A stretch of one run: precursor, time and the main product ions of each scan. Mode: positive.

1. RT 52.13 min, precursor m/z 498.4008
m/z 481.339 <100>; 482.322 <54>; 481.303 <45>; 337.212 <32>; 354.239 <30>; 481.376 <19>; 355.223 <18>; 454.347 <17>; 482.345 <15>; 382.234 <15>

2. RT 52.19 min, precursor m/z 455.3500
m/z 455.350 <100>; 436.336 <91>; 209.165 <24>; 337.232 <24>; 210.168 <22>; 437.340 <9>; 336.228 <9>; 418.326 <8>; 226.191 <8>; 227.195 <7>

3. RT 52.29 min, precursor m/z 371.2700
m/z 354.239 <100>; 337.212 <45>; 244.202 <15>; 371.265 <13>; 336.228 <13>; 353.255 <6>; 227.176 <5>; 210.149 <2>

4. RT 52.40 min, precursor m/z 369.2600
m/z 360.257 <100>; 351.069 <98>; 305.730 <51>; 350.066 <30>; 296.725 <14>; 337.212 <12>; 351.251 <9>; 210.149 <7>; 339.252 <4>; 227.176 <4>

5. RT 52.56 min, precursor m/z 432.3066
m/z 414.080 <100>; 387.091 <71>; 396.051 <13>; 386.087 <8>; 415.064 <6>; 414.148 <3>; 413.991 <3>; 320.917 <2>; 397.053 <2>; 388.081 <2>

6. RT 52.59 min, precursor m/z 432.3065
m/z 415.082 <100>; 414.987 <64>; 388.092 <57>; 320.919 <47>; 322.916 <39>; 397.053 <22>; 336.228 <20>; 415.307 <20>; 415.207 <17>; 209.165 <13>

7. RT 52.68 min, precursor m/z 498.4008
m/z 481.338 <100>; 482.320 <46>; 337.212 <32>; 481.302 <32>; 354.238 <25>; 355.223 <15>; 482.345 <13>; 481.377 <11>; 382.234 <10>; 482.286 <10>

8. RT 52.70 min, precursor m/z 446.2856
m/z 401.228 <100>; 429.072 <27>; 429.003 <19>; 414.140 <18>; 386.146 <16>; 383.088 <13>; 357.156 <11>; 428.301 <11>; 321.222 <10>; 415.137 <9>

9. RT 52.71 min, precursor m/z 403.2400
m/z 385.234 <100>; 385.082 <20>; 371.244 <10>; 245.186 <8>; 259.202 <6>; 371.218 <6>; 243.171 <6>; 367.223 <5>; 257.186 <4>; 353.208 <4>

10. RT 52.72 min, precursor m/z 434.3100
m/z 209.165 <100>; 337.212 <84>; 417.322 <80>; 416.087 <79>; 326.279 <78>; 416.210 <63>; 406.306 <60>; 402.145 <57>; 166.159 <50>; 416.291 <45>

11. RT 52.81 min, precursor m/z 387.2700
m/z 369.240 <100>; 337.214 <43>; 355.225 <32>; 227.177 <4>; 228.161 <4>; 242.176 <3>; 210.150 <3>

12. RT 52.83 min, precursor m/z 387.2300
m/z 369.239 <100>; 337.213 <41>; 355.223 <32>; 227.176 <4>; 242.175 <3>; 228.160 <3>; 210.149 <2>

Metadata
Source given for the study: environmental samples
Instrument: LTQ Orbitrap Velos Pro
Preparation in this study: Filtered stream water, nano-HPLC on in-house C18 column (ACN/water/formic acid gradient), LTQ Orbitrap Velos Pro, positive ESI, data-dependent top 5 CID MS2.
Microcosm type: abiotic
Time: day 0
Setting: Laurel stream
Material: stream water
Treatment: DBNPA biocide
Health: hydraulic fracturing impacted
Dataset: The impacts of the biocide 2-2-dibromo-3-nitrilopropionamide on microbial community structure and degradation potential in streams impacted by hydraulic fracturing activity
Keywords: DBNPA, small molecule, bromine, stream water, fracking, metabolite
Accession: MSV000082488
